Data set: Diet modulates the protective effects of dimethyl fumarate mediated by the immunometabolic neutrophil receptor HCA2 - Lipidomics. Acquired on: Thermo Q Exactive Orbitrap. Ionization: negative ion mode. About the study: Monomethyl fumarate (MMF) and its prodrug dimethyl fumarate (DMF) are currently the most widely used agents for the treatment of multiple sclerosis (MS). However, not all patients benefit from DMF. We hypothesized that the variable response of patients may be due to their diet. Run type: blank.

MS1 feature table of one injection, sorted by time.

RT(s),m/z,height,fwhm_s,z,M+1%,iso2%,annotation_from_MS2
532,1954.093,1.1e5,9,1,79,-,
532,1353.437,9.7e4,17,-,-,-,
532,860.499,8.4e4,16,-,-,-,
532,1539.058,7.7e4,6,-,-,-,
534,934.480,5.0e5,12,1,48,40,
534,1614.158,3.6e5,8,1,81,41,
534,1546.170,3.4e5,10,1,98,49,
534,1284.445,2.8e5,17,-,-,-,
534,1026.512,2.5e5,14,1,49,-,
534,890.537,2.3e5,11,1,59,-,
534,783.590,2.0e5,13,1,49,-,
534,1097.472,1.4e5,14,-,-,-,
534,2242.713,1.2e5,5,-,-,-,
534,1465.967,1.0e5,47,-,-,-,
534,1517.076,8.3e4,9,-,-,-,
534,1342.404,7.9e4,17,-,-,-,
535,740.546,5.3e7,11,1,43,10,
535,808.534,8.0e6,12,1,45,12,
535,876.521,4.2e6,12,1,46,14,
535,739.540,3.4e6,11,-,-,-,
535,944.509,3.1e6,12,1,48,13,
535,1012.496,1.9e6,14,1,54,14,
535,1482.097,1.4e6,7,1,74,34,
535,1080.483,1.3e6,14,1,45,15,
535,1572.067,1.1e6,8,1,75,40,
535,798.505,8.0e5,11,1,43,42,
535,1148.471,7.4e5,16,1,55,16,
535,1708.041,6.3e5,7,1,86,40,
535,1776.030,5.3e5,11,1,77,44,
535,825.524,5.2e5,11,1,58,11,
535,1216.458,4.8e5,16,1,59,22,
535,1844.013,4.4e5,7,1,72,47,
535,1002.468,3.6e5,14,1,46,53,
535,1070.455,3.2e5,13,1,40,36,
535,875.514,2.9e5,11,-,-,-,
535,958.524,2.6e5,12,1,58,-,
535,1562.037,2.5e5,6,1,63,50,
535,893.512,2.3e5,12,1,55,-,
535,961.498,2.0e5,12,1,38,-,
535,1029.485,2.0e5,12,1,48,-,
535,943.503,2.0e5,13,-,-,-,
535,1074.466,1.9e5,11,1,34,-,
535,1503.072,1.8e5,7,-,-,-,
535,822.550,1.7e5,11,1,33,-,
535,870.503,1.6e5,11,1,45,-,
535,2403.579,1.6e5,7,1,131,93,
535,2245.620,1.6e5,6,1,115,-,
535,1481.096,1.4e5,10,-,-,-,
535,738.534,1.4e5,11,-,-,-,
535,2471.561,1.3e5,6,1,129,-,
535,1630.024,1.3e5,11,1,106,90,
535,1420.419,1.3e5,17,-,-,-,
535,1725.029,1.3e5,6,-,-,-,
535,960.480,1.3e5,11,-,-,-,
535,907.454,1.2e5,12,-,-,-,
535,1765.993,1.2e5,7,1,100,-,
535,1665.955,1.2e5,27,-,-,-,
535,1707.032,1.2e5,7,-,-,-,
535,1926.016,1.1e5,10,-,-,-,
535,1571.060,1.0e5,10,-,-,-,
535,1495.095,1.0e5,8,-,-,-,
535,1858.030,1.0e5,10,-,-,-,
535,1165.460,1.0e5,14,1,58,-,
535,892.493,8.8e4,8,-,-,-,
535,1043.430,7.9e4,13,-,-,-,
535,1901.969,7.7e4,8,-,-,-,
536,1504.079,1.5e6,8,1,80,35,
536,1640.055,9.0e5,11,1,88,57,
536,807.527,5.3e5,11,-,-,-,
536,866.492,4.8e5,12,1,40,38,
536,1094.499,3.0e5,12,1,45,-,
536,2267.607,2.6e5,7,1,117,74,
536,1352.432,2.5e5,14,-,-,-,
536,1912.004,2.5e5,10,1,78,48,
536,1698.011,2.0e5,7,1,68,45,
536,1979.988,2.0e5,11,1,81,45,
536,1138.443,1.9e5,16,1,63,55,
536,938.493,1.9e5,11,1,45,-,
536,2540.547,1.8e5,6,1,59,-,
536,2335.593,1.8e5,8,1,95,88,
536,1206.432,1.7e5,16,1,42,50,
536,839.463,1.4e5,10,-,-,-,
536,1589.058,1.4e5,8,-,-,-,
536,975.441,1.4e5,12,-,-,-,
536,1639.048,1.2e5,11,-,-,-,
536,1835.992,1.2e5,7,-,-,-,
536,2047.973,1.1e5,8,1,90,-,
536,1833.984,1.0e5,6,-,-,-,
536,1028.468,9.9e4,13,-,-,-,
536,1142.454,8.5e4,13,-,-,-,
538,976.446,3.6e5,14,1,52,28,
538,840.471,3.4e5,13,1,47,-,
538,908.458,3.1e5,11,1,43,19,
538,1285.448,1.7e5,17,-,-,-,
538,1006.479,1.6e5,13,1,42,-,
538,1162.486,1.6e5,14,1,75,-,
538,1112.420,1.4e5,14,1,86,39,
538,1230.472,1.3e5,17,1,58,-,
538,1011.490,1.3e5,14,-,-,-,
538,1298.460,1.1e5,16,-,-,-,
538,1366.448,8.4e4,17,-,-,-,
538,966.417,8.3e4,11,-,-,-,
539,1044.433,2.6e5,13,1,42,24,
539,1180.408,1.0e5,14,-,-,-,
539,1274.417,8.9e4,18,1,73,-,
546,361.164,4.9e5,8,1,17,-,
546,293.176,2.8e5,11,1,15,-,C17H25O4-
546,378.154,2.2e5,11,1,26,-,
546,325.185,1.6e5,12,-,-,-,
546,429.152,1.3e5,12,1,20,-,
546,534.928,1.2e5,27,-,-,-,
546,492.318,1.0e5,7,-,-,-,
546,311.169,1.0e5,15,1,15,-,
546,339.200,8.7e4,23,1,22,-,
546,521.321,8.1e4,8,1,45,-,
546,316.948,7.9e4,9,-,-,-,
547,588.900,3.1e5,27,1,15,-,
547,520.912,3.0e5,27,1,9,-,
547,656.889,2.3e5,27,1,8,-,
547,602.916,1.5e5,27,1,11,-,
547,724.877,1.4e5,27,1,14,-,
547,646.860,1.2e5,27,-,-,-,
547,578.872,1.2e5,27,-,-,-,
547,452.925,1.1e5,27,-,-,-,
547,792.865,9.9e4,27,-,-,-,
547,670.904,9.2e4,27,-,-,-,
547,510.883,9.2e4,27,-,-,-,
547,351.135,8.2e4,12,1,24,-,
547,714.848,8.1e4,27,-,-,-,
570,1137.541,1.3e6,6,-,-,-,
570,1070.556,9.5e5,9,-,-,-,
570,1205.529,8.3e5,6,-,-,-,
570,1341.503,3.0e5,4,-,-,-,
570,1274.519,2.7e5,4,-,-,-,
570,1086.542,2.5e5,4,-,-,-,
570,1127.512,2.3e5,4,-,-,-,
570,1147.496,2.1e5,6,-,-,-,
570,1151.556,2.1e5,6,-,-,-,
570,1263.484,1.9e5,4,-,-,-,
570,1207.533,1.8e5,4,-,-,-,
570,1154.531,1.8e5,4,-,-,-,
570,1222.515,1.1e5,4,-,-,-,
572,1001.566,3.1e6,25,-,-,-,
572,1823.159,1.3e6,20,-,-,-,
572,1890.143,6.4e5,22,1,133,49,
572,1003.572,4.0e5,27,-,-,-,
572,993.538,2.4e5,28,-,-,-,
572,1063.537,2.1e5,26,-,-,-,
574,933.579,4.4e6,24,1,47,14,
574,1015.582,3.6e5,24,-,-,-,
574,2710.716,3.0e5,17,1,118,71,
574,1746.143,2.5e5,21,1,79,108,
574,2633.704,2.2e5,17,-,-,-,
574,950.568,2.2e5,25,-,-,-,
574,1900.098,1.9e5,17,-,-,-,
574,1771.155,1.9e5,18,-,-,-,
574,2568.721,1.8e5,14,-,-,-,
574,995.549,1.8e5,24,-,-,-,
574,1773.162,1.5e5,15,-,-,-,
574,2591.729,1.5e5,15,-,-,-,
576,797.604,1.5e8,15,1,45,12,
576,737.583,2.1e7,15,1,46,11,
576,865.591,1.1e7,18,1,45,14,
576,1686.182,4.0e6,15,1,85,42,
576,811.619,1.8e6,13,1,44,12,
576,787.575,1.5e6,18,1,45,41,
576,1617.187,7.6e5,15,-,-,-,
576,864.585,7.2e5,18,-,-,-,
576,1540.179,5.1e5,15,1,107,65,
576,2369.783,4.6e5,12,-,-,-,
576,738.531,4.6e5,13,1,35,-,
576,795.592,4.1e5,14,-,-,-,
576,1744.139,3.8e5,18,-,-,-,
576,2642.728,3.6e5,17,1,152,-,
576,932.573,3.5e5,24,-,-,-,
576,1700.198,3.1e5,12,1,84,-,
576,1679.157,2.7e5,17,1,68,-,
576,1696.138,2.5e5,15,-,-,-,
576,2360.756,2.4e5,10,1,122,-,
576,805.569,2.4e5,17,1,40,-,
576,841.629,2.2e5,14,-,-,-,
576,1567.198,1.8e5,17,1,104,-,
576,1821.147,1.8e5,20,-,-,-,
576,1834.119,1.6e5,18,-,-,-,
576,926.552,1.4e5,21,-,-,-,
576,810.613,1.3e5,13,-,-,-,
576,949.554,1.2e5,20,-,-,-,
577,1550.207,1.0e7,12,1,83,40,
577,796.598,9.9e6,14,-,-,-,
577,1618.193,6.1e6,13,1,87,44,
577,1754.169,2.0e6,20,1,88,46,
577,2370.788,1.9e6,12,1,126,92,
577,2302.802,1.6e6,12,1,134,96,
577,736.577,1.5e6,14,-,-,-,
577,1549.200,1.4e6,12,-,-,-,
577,797.527,1.0e6,15,-,-,-,
577,797.542,8.7e5,12,-,-,-,
577,2574.744,6.9e5,15,1,106,93,
577,1685.175,6.3e5,12,-,-,-,
577,361.163,5.8e5,15,1,26,-,
